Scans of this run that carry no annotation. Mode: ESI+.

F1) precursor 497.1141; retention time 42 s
strong (>30%): 136.0617
medium (5-30%): 137.0609 142.0862 177.0339 184.0987 191.0307 231.0459 261.1237 293.0960 334.1230 348.0727 428.0462 437.1509
weak (<5%): 130.0498 159.0601 306.0760 335.0859

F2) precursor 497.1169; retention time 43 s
strong (>30%): 136.0620
medium (5-30%): 130.0519 137.0646 175.0561 177.0332 184.0992 231.0428 261.1269 288.0635 293.0961 348.0706 428.0336 437.1499
weak (<5%): 178.0347 252.0803 335.0807 419.1262 438.1583

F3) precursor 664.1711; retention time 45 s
strong (>30%): 437.1521 566.1932 622.0286
medium (5-30%): 177.0346 184.0970 231.0423 259.1088 261.1307 293.0987 438.1559 439.1461 491.1567 535.1243 548.1844 567.1985 568.1944 623.0214 664.1728

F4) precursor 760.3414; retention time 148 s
strong (>30%): 129.1031 185.0928 213.0875 326.1719 760.3423
medium (5-30%): 86.0977 148.0616 183.1498 230.1496 249.1087 327.1766 343.1983 377.2026 454.2290 478.2493 751.8369 752.3248 752.8307

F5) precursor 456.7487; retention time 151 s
strong (>30%): 157.0969 243.0872 359.1348 439.1032
medium (5-30%): 70.0676 159.0907 171.1095 172.0828 185.0922 215.1145 244.0884 308.1608 341.1269 360.1392 377.1437 396.0998 414.1050 440.1003

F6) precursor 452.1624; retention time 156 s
strong (>30%): 120.0819 207.1138
medium (5-30%): 121.0858 162.0912 177.1026 208.1165 249.0879 335.1085 343.1082 350.1164 373.1298 396.1195 417.1435 432.1273 437.1619 443.1527 449.1494 452.1585

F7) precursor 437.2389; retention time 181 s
strong (>30%): 437.2374
medium (5-30%): 86.0981 120.0815 129.1018 191.1171
weak (<5%): 110.0692

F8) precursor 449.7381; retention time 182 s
strong (>30%): 120.0810
medium (5-30%): 86.0981 121.0855 129.1039 136.0788 143.1197 147.1154 155.0811 159.1139 169.0954 187.1067 187.1446 207.1160 240.1368 248.1626 349.2094 393.2087 446.2592

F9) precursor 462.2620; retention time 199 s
strong (>30%): 129.1025 226.1560
medium (5-30%): 84.0826 86.0988 120.0799 130.1059 136.0762 168.1152 173.1280 175.1205 183.1490 187.1056 256.1650 301.1524 325.2235 372.2312 375.2235 400.2191

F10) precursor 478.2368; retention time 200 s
strong (>30%): 129.1026
medium (5-30%): 84.0825 86.0985 102.0563 104.0535 120.0821 130.1048 185.0942 197.1291 201.0874 213.0867 215.1404 226.1176 234.1452 240.1357 244.1308 344.1278 475.3253

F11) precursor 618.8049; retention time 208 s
strong (>30%): 477.9892 540.0066 558.0166
medium (5-30%): 120.0816 289.9431 331.9544 351.9603 353.9565 393.9713 413.9771 415.9743 455.9873 457.9832 475.9947 541.0078 618.8033
weak (<5%): 291.9397 333.9485

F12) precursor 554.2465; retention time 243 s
strong (>30%): 536.2364 554.2455
medium (5-30%): 120.0828 518.2300 537.2370
weak (<5%): 166.0887 249.1241 277.1191 500.2163 538.2412 552.2374

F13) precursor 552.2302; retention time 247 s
strong (>30%): 552.2298
medium (5-30%): 120.0814 534.2155
weak (<5%): 86.0987 129.1035 187.1105 535.2333 536.2573

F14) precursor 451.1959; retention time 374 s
strong (>30%): 405.1623 423.1711
medium (5-30%): 369.1379 387.1522 403.1212 406.1658 421.1324 423.1137 424.1740 425.1691 426.1414 444.1501

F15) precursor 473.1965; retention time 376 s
strong (>30%): 387.1535 405.1636 423.1741
medium (5-30%): 337.2743 351.1342 369.1425 406.1694 424.1779 473.1976
weak (<5%): 173.0168 299.2597 306.2802 407.1636 425.1712 428.1751 446.1804

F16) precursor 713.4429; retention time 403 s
strong (>30%): 713.4453
weak (<5%): 371.1618

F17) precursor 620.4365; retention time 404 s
strong (>30%): 477.9895 540.0060 558.0163
medium (5-30%): 277.2173 289.9424 331.9546 351.9615 393.9713 413.9759 415.9735 455.9872 457.9842 475.9933 541.0057
weak (<5%): 133.0865 373.9638 391.9753 478.9896

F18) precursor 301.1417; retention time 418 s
strong (>30%): 136.9307 154.9412 172.9520 190.9632 210.9684 228.9790
medium (5-30%): 88.0417 118.9215 192.9593 213.9798 246.9884
weak (<5%): 195.9681 208.9746 286.0049

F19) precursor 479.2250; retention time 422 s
strong (>30%): 341.3051
medium (5-30%): 310.3124 342.3098
weak (<5%): 155.0108

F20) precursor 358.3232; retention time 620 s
strong (>30%): 219.1745
medium (5-30%): 133.9750 203.1408 205.1602 220.1774 273.2236 343.2991 358.3284
weak (<5%): 161.0947

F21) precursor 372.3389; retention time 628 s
strong (>30%): 233.1900
medium (5-30%): 217.1593 234.1937
weak (<5%): 218.1627

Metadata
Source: Mus musculus
Instrument: impact
Preparation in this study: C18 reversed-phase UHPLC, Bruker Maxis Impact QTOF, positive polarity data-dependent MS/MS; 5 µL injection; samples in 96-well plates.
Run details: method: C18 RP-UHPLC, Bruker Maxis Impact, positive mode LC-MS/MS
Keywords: GNPS, Metabolomics, mus musculus
